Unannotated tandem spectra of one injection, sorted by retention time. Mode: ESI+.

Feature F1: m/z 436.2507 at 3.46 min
strong (>30%): 229.1566 116.0729 86.0934 185.1579 183.1173 264.1428 147.0759 325.1956 166.0834 233.1624 217.1298 434.2607
medium (5-30%): 229.1303 251.1528 324.1560 228.1004 213.1629 172.1211 211.1375 342.2034 110.0714 346.1728 199.1060 224.1450 228.1398 238.1227 126.0563 194.1220 256.1021 229.1029 275.0959 277.0821 186.1550 232.1480 287.1702 311.2173

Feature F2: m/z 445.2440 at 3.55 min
strong (>30%): 235.1460 229.1552 383.2288 263.1385 245.1275 136.0763 217.1325 399.2042
medium (5-30%): 286.1772 384.2322 360.1848 264.1436 236.1470 230.1518 252.1376 400.2052 155.0808 218.1373 183.1458 287.1780 337.2174 246.1292
weak (<5%): 314.1781 231.1560 127.0833 86.0988 302.1564 270.1451 365.2090 379.6989 173.1288 254.1464 132.0983 253.1314 298.1807 116.0670

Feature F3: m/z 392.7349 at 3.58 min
strong (>30%): 204.1385 244.1304 345.2183
medium (5-30%): 317.2207 227.1026 147.0750 245.1309 346.2206 205.1403 169.1310 228.1026 211.1449 197.1293
weak (<5%): 318.2246 229.1523 101.0693 130.0472 116.0720 183.1527 166.0943 232.1427 206.1425 218.1323 311.1792 344.1536 164.1105 176.1343 226.1187 310.2084 246.1254 244.0173 345.1428 283.1705 244.0706 115.0853 245.1001

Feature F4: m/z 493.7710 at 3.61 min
strong (>30%): 116.0700 229.1544
medium (5-30%): 263.1390 235.1444 245.1323 217.1336 120.0798 252.1377 171.1504 110.0746 337.2277 183.1511 240.1685 215.1376 117.0727 136.0729 223.0840 324.2114 492.2007 378.2113 360.1288 86.0997 120.0563 189.0360 330.1676 339.2204 261.1395 384.1733
weak (<5%): 484.3110 149.0897 275.1479 360.1877 88.0329 422.2307 264.1362 338.2346

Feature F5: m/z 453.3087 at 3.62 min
strong (>30%): 453.3054 166.0875 229.1561
medium (5-30%): 215.1404 227.1031 340.2201 245.1303 120.0799 225.0691 217.1349 239.1830 265.1573 171.1120 167.0929 229.0994 132.0939 116.0716 350.2287 326.1718 230.1323 154.1616 285.1317 200.1519 216.1391 450.2528 251.1547 437.2547 415.2275 187.1097 235.1007 321.1707 378.2121 103.0585 192.0741 244.1225 181.1409

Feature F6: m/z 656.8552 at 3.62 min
strong (>30%): 244.1281 230.1146 207.0812 532.2453 583.3257 245.1272 229.1558
medium (5-30%): 227.1093 104.0532 199.1452 342.1775 455.2805 217.1338 360.1897 183.1501 171.1510 231.1153 243.1325 215.1441 286.1813 356.2181 311.1693 533.2357 208.0820 344.1763 218.1272 306.1490 584.3297 653.3952 199.1077 365.2180 553.3346 212.1058 533.2681 554.3312 326.2151

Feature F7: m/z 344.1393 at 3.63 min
strong (>30%): 169.0757 344.1410
medium (5-30%): 271.1245 170.0797
weak (<5%): 110.0720 178.1304 229.1589 251.1443 342.2439 182.1619 132.0859 243.1423 242.0879 118.0641 110.0478 217.1322 256.1019 109.0446 164.0802 163.0732 168.0696 230.1484 326.1844 157.1138 157.0526 197.1077 272.1292 229.1348 212.0488 226.1144 342.1297 168.1178 172.0972 227.1049 317.1218 228.0814

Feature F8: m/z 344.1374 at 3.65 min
strong (>30%): 169.0756 229.1586
medium (5-30%): 342.2484 328.1493 217.1284 244.1283 123.0860 116.0693 251.1439 86.0793 213.0897 177.1021 94.0309 110.0693 250.0360 223.1591 222.0737 274.1624 230.1127 271.1263 340.1883 342.1747 243.1364 226.1626 302.2068 326.2210 120.0857 329.0777 189.9909 159.0934 293.1793 179.1232
weak (<5%): 168.1046

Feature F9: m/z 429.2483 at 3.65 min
strong (>30%): 429.2461 229.1548 296.1039 298.1768 324.0929 324.1056 316.1690
medium (5-30%): 183.1228 215.1279 299.0928 185.0761 227.1544 325.2092 270.1299 242.0355 223.1150 384.2129 158.0800 121.0853 427.2520 217.1344 271.2031 366.1930 182.0842 167.0830 184.1820 197.0634 197.1256 213.1212 230.1430 392.1607 185.1046 197.0982 212.1484 273.0941 106.0447

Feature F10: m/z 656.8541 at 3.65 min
strong (>30%): 230.1155 244.1297 229.1558 245.1208 116.0722 342.1812
medium (5-30%): 183.1523 207.0790 217.1228 229.1282 440.2447 384.2296 383.2256 583.3270 187.1106 654.4008 227.1032 655.3450 215.1457 213.0905 226.1237 654.3544 211.1480 263.1390 252.1438 494.2107 475.2868 653.4018 215.1233 231.0919 442.2634 243.1309 251.1478 376.1924 472.2902 235.1448

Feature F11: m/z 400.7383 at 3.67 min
strong (>30%): 116.0704
medium (5-30%): 362.1841 229.1581 244.1245 110.0715 334.1944 281.1496 211.1395 230.1544 363.1805 215.1450 267.1389 210.0595 334.1650 251.1463 361.1503 183.1497 175.1068
weak (<5%): 337.1450 346.1845 120.0753 115.8874 251.0781 318.1957 329.1989 193.0866 318.1440 398.2397 146.0784 132.0995 370.2140 127.0837 349.1382 198.1148 367.1465 182.0804

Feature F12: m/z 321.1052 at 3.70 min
strong (>30%): 321.1070 215.0641
medium (5-30%): 273.1315 143.1192 226.1050 252.0970 218.0802 319.1237 310.0902 273.1113 213.9509 101.0742 192.0750 274.1365 220.1389 148.0548 225.1027 256.0440 216.0504 194.0199 263.0727 206.1273 199.1360 169.0686 317.1042

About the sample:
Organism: Staphylococcus epidermidis
Mass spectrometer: maXis
Medium: Tryptic Soy Broth
Extract: methanol
Setting: healthy human skin isolate
Material: bacterial culture supernatant extract
Study: Staphylococcus healthy skin isolates
Accession: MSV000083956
